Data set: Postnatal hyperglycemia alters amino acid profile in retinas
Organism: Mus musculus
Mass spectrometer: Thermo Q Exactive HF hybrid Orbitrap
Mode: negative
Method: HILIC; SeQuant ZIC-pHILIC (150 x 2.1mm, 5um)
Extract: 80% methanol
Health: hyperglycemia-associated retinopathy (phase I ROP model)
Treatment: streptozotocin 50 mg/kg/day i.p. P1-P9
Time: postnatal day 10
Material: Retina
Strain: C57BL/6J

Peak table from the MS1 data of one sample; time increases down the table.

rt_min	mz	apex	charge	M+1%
0.13	112.0503	1.2e7	1	4
0.13	102.0548	2.6e6	1	3
0.13	84.0079	2.0e6	1	2
0.13	88.0392	1.5e6	1	3
0.13	134.0460	1.4e6	1	3
0.13	255.2325	1.4e6	1	16
0.13	130.0861	1.2e6	1	5
0.13	116.0704	6.5e5	-	-
0.13	91.0387	4.5e5	-	-
0.13	137.1033	3.8e5	-	-
0.13	179.0551	3.2e5	-	-
0.13	164.0706	3.0e5	-	-
0.15	73.0283	1.3e6	1	2
0.15	215.0090	7.9e5	1	8
0.15	283.2639	5.1e5	1	18
0.15	80.9640	3.9e5	-	-
0.15	146.0236	2.9e5	1	5
0.15	219.1747	2.4e5	-	-
0.17	93.0334	2.0e5	-	-
0.24	116.9273	3.1e5	-	-
0.28	162.9590	2.2e5	-	-
1.65	107.0430	5.0e5	1	2
1.76	130.0398	3.0e5	1	6
1.83	100.9844	4.6e5	-	-
1.89	172.9569	2.1e5	-	-
1.96	188.9384	1.9e5	-	-
2.25	106.0398	1.2e7	1	5
2.25	109.0394	1.5e6	1	4
2.25	132.0555	1.1e6	1	5
2.25	91.0289	8.0e5	-	-
2.25	163.0614	7.4e5	1	6
2.25	92.0242	6.6e5	-	-
2.25	82.0398	6.3e5	-	-
2.25	131.0351	6.3e5	1	5
2.25	133.0507	6.2e5	1	5
2.25	136.0504	5.6e5	1	4
2.25	121.0507	5.3e5	1	5
2.25	110.0347	4.9e5	-	-
2.25	148.0505	4.4e5	-	-
2.25	186.0775	4.4e5	1	8
2.25	120.0555	4.3e5	-	-
2.25	150.0661	4.1e5	-	-
2.25	171.0666	3.9e5	1	8
2.25	159.0665	3.8e5	1	8
2.25	123.0552	3.5e5	1	5
2.25	147.0665	3.4e5	1	5
2.25	122.0348	3.3e5	1	5
2.25	124.0504	3.2e5	-	-
2.25	105.0446	3.0e5	-	-
2.25	138.0661	2.9e5	1	6
2.25	134.0348	2.9e5	-	-
2.25	111.0551	2.8e5	-	-
2.25	177.0772	2.7e5	-	-
2.25	118.0399	2.6e5	-	-
2.25	81.0446	2.6e5	-	-
2.25	175.0615	2.5e5	1	9
2.25	149.0457	2.5e5	1	5
2.25	162.0662	2.4e5	-	-
2.25	108.0191	2.0e5	-	-
2.25	172.0618	2.0e5	1	10
2.25	68.0129	1.9e5	-	-
2.25	198.0776	1.9e5	-	-
2.25	173.0822	1.8e5	1	9
2.25	134.0712	1.8e5	-	-
2.39	885.5509	3.6e5	1	54
2.39	834.5304	2.8e5	1	43
2.43	790.5409	2.5e5	1	43
2.45	165.0398	3.5e5	-	-
2.45	239.0591	3.4e5	1	7
2.49	145.0508	9.6e5	-	-
2.52	325.1839	9.3e6	1	19
2.52	339.1994	4.9e6	1	18
2.52	820.5721	3.5e5	1	49
2.52	373.1687	3.1e5	1	15
2.52	794.5565	2.8e5	1	48
2.52	792.5406	2.4e5	-	-
2.52	387.1845	2.0e5	1	34
2.55	311.1684	1.4e7	1	16
2.55	297.1526	6.0e6	1	16
2.55	283.2638	2.7e6	1	19
2.55	327.2325	2.4e6	1	22
2.55	303.2326	1.5e6	1	17
2.55	265.1475	1.2e6	1	14
2.55	283.1101	8.7e5	1	14
2.55	277.1840	2.6e5	1	18
2.55	190.0725	1.8e5	1	11
2.58	281.2482	1.8e6	1	19
2.61	255.2325	5.3e6	1	16
2.61	326.3060	1.1e6	1	18
2.61	305.1755	7.2e5	1	17
2.61	279.2326	6.9e5	1	19
2.61	374.2446	2.9e5	1	20
2.61	277.1442	2.0e5	1	19
2.61	329.0465	1.9e5	-	-
2.64	253.2169	6.1e5	1	18
2.66	227.2010	8.0e5	1	14
2.69	107.0351	4.1e6	-	-
2.69	257.1754	4.1e5	1	14
2.69	298.2747	2.6e5	-	-
2.69	223.1697	2.3e5	1	17
